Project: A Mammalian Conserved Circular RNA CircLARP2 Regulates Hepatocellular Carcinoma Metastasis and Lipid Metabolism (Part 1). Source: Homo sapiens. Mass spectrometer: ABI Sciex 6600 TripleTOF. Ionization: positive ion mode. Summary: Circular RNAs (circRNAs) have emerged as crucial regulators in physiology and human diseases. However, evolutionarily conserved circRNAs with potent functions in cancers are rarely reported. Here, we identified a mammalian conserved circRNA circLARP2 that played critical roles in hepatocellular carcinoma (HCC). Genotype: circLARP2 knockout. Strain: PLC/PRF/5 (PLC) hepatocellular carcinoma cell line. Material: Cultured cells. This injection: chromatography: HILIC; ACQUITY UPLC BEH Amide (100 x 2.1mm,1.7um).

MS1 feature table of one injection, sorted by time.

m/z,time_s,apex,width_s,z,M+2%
299.909,295,8.4e3,5,-,-
808.799,295,7.4e3,3,-,-
119.048,295,6.1e3,8,-,-
863.857,295,5.6e3,2,-,-
731.898,295,5.5e3,3,-,-
767.879,295,5.4e3,2,-,-
865.861,295,4.0e3,2,-,-
633.920,295,3.5e3,3,-,-
91.054,295,3.0e3,6,-,-
961.830,295,2.8e3,4,-,-
867.833,295,2.6e3,3,-,-
84.910,295,2.3e3,8,-,-
72.080,296,1.8e4,6,-,-
790.826,296,1.4e4,3,-,-
118.085,296,1.2e4,5,-,-
431.033,296,1.1e4,3,-,-
475.925,296,1.0e4,3,-,-
201.933,296,9.8e3,5,-,-
535.949,296,8.2e3,3,-,-
495.027,296,7.1e3,3,-,-
516.868,296,6.9e3,3,-,-
888.803,296,6.7e3,3,-,-
147.043,296,6.0e3,5,-,-
320.916,296,5.4e3,3,-,-
377.950,296,5.2e3,3,-,-
557.929,297,1.8e4,3,-,-
678.873,297,1.3e4,3,-,-
340.053,297,1.3e4,4,-,-
243.020,297,1.0e4,4,-,-
160.901,297,8.3e3,4,-,-
339.992,297,6.5e3,3,-,-
525.979,297,1.6e4,4,-,-
646.928,297,1.3e4,3,-,-
621.979,297,8.2e3,3,-,-
260.027,297,8.2e3,3,-,-
810.934,297,6.3e3,4,-,-
842.883,297,5.6e3,5,-,-
422.055,297,5.0e3,3,-,-
908.907,297,4.6e3,3,-,-
381.136,297,3.8e3,4,-,-
510.007,298,1.8e4,4,-,-
324.080,298,1.8e4,5,-,-
972.940,298,1.4e4,2,-,-
686.012,298,1.4e4,3,-,-
728.929,298,1.1e4,5,-,-
850.017,298,8.5e3,2,-,-
424.033,298,8.2e3,3,-,-
586.061,298,8.0e3,3,-,-
144.926,298,7.9e3,4,-,-
668.062,298,5.4e3,3,-,-
344.028,298,5.4e3,4,-,-
611.943,298,4.6e3,3,-,-
122.963,298,4.3e3,4,-,-
185.958,298,4.1e3,5,-,-
126.021,298,2.8e3,6,-,-
222.013,298,2.8e3,4,-,-
1038.971,299,1.6e4,4,1,23
670.040,299,1.5e4,4,-,-
570.087,299,1.3e4,4,1,-
752.041,299,1.1e4,4,-,-
652.087,299,1.1e4,4,-,-
1120.968,299,7.8e3,3,-,-
834.043,299,7.6e3,4,-,-
375.097,299,7.6e3,4,-,-
429.217,299,7.1e3,3,-,-
916.047,299,6.8e3,5,-,-
308.932,299,6.6e3,4,-,-
349.963,299,6.3e3,4,-,-
511.219,299,6.2e3,4,-,-
964.959,299,6.1e3,5,-,-
412.028,299,6.0e3,8,-,-
309.048,299,5.5e3,8,-,-
652.034,299,5.5e3,3,-,-
800.953,299,5.1e3,4,-,-
636.943,299,5.0e3,3,-,-
718.942,299,4.7e3,3,-,-
447.167,299,4.7e3,4,-,-
734.093,299,4.3e3,4,-,-
1136.947,299,4.3e3,3,-,-
998.047,299,4.0e3,3,-,-
1080.052,299,3.3e3,3,-,-
365.162,299,3.1e3,3,-,-
284.091,299,2.4e3,6,-,-
736.067,299,1.5e4,9,1,-
488.083,299,1.0e4,5,-,-
408.058,299,7.2e3,6,-,-
353.114,299,6.6e3,5,-,-
1046.957,299,6.6e3,3,-,-
406.081,299,6.0e3,4,-,-
718.116,299,5.6e3,4,-,-
576.034,299,5.0e3,7,-,-
145.049,299,4.7e3,6,-,-
1128.959,299,4.6e3,4,-,-
419.060,299,3.9e3,3,-,-
677.975,299,3.3e3,6,-,-
144.982,299,3.2e3,9,-,-
882.125,299,2.7e3,3,-,-
920.020,299,2.7e3,3,-,-
344.982,299,2.7e3,8,-,-
941.499,299,2.6e3,3,-,-
